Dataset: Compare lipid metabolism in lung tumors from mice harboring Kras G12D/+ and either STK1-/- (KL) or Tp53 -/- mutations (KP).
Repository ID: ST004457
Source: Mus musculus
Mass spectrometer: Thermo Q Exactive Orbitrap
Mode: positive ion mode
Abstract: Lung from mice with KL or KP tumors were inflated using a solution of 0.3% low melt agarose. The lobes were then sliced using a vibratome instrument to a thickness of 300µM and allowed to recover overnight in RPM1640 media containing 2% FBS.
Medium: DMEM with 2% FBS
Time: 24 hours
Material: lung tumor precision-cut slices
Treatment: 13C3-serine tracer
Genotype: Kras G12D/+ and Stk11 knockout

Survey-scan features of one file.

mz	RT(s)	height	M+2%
854.568	692	2.8e7	19
1462.084	693	3.1e7	-
792.553	693	1.0e7	14
1409.105	693	1.4e8	41
1424.067	693	9.9e6	29
830.568	694	2.4e7	18
1486.083	694	3.4e7	-
1436.068	694	1.3e7	-
1412.068	696	7.7e8	38
706.538	697	4.1e9	10
728.519	697	1.5e7	-
768.553	699	1.8e7	10
738.505	699	1.6e7	-
1450.083	699	8.5e6	47
806.568	699	5.0e7	15
744.553	699	3.4e7	14
1488.095	699	2.5e7	40
782.568	700	1.2e8	14
605.550	700	3.8e7	6
820.738	700	2.3e7	-
664.490	700	1.9e7	8
764.558	700	1.8e7	-
758.559	700	1.8e7	-
738.645	700	1.6e7	12
794.589	700	1.2e7	14
1512.099	700	1.1e7	-
894.753	700	8.4e6	-
729.590	700	1.3e7	16
696.496	700	9.6e6	-
1438.084	701	2.1e8	39
740.557	701	2.9e7	11
790.558	701	1.4e7	14
1514.113	701	1.4e7	-
1464.099	704	9.2e8	42
1437.137	705	1.9e7	61
705.590	706	1.3e8	29
754.535	706	1.3e7	-
732.553	706	4.6e9	11
1422.053	707	1.7e7	41
690.506	708	4.9e7	14
820.738	708	2.5e7	19
766.574	708	1.2e7	22
1538.115	709	2.3e8	-
806.569	710	1.9e9	14
1612.130	710	8.8e7	56
1512.099	710	1.4e7	-
1526.115	710	2.8e7	43
1452.099	710	2.2e7	36
1588.130	711	1.0e8	53
1514.115	711	8.3e7	-
720.553	711	2.9e8	10
1490.115	712	5.0e7	-
782.569	712	1.6e9	-
1564.130	712	1.6e8	51
785.577	712	3.8e7	-
1502.115	712	3.4e7	53
1478.115	713	3.6e7	42
1546.083	713	1.3e7	-
1540.130	713	2.4e8	50
1472.107	713	9.5e6	-
1516.130	714	1.8e8	46
764.521	714	8.6e7	19
758.569	714	2.1e9	12
690.543	714	7.3e7	-
1448.106	714	1.4e7	-
1522.084	715	2.6e7	58
1498.083	716	3.4e7	52
1450.120	716	3.8e7	38
722.511	716	2.0e7	-
1474.121	716	1.5e7	-
1474.082	716	1.4e7	60
740.522	717	2.6e8	15
692.558	717	3.6e8	9
716.522	717	1.8e8	12
832.584	717	4.0e7	-
842.626	717	8.5e6	-
1456.036	717	8.5e6	55
648.496	718	9.5e6	-
1505.134	719	1.1e7	19
724.528	719	1.1e7	-
1568.155	719	1.4e7	22
1592.157	719	1.2e7	39
808.584	720	4.2e8	13
751.600	720	3.6e7	10
790.537	720	3.4e7	16
746.569	721	2.6e8	12
1530.144	721	8.9e6	41
784.583	722	4.6e8	12
766.537	722	1.3e8	14
900.801	722	1.2e7	21
1476.133	722	1.2e7	-
903.811	722	8.9e6	22
716.558	722	2.3e8	-
742.538	723	5.8e7	11
944.769	723	1.6e7	28
796.584	723	9.8e6	16
674.511	723	5.8e7	9
870.754	723	2.0e7	18
772.584	723	1.2e7	16
834.600	723	1.1e7	20
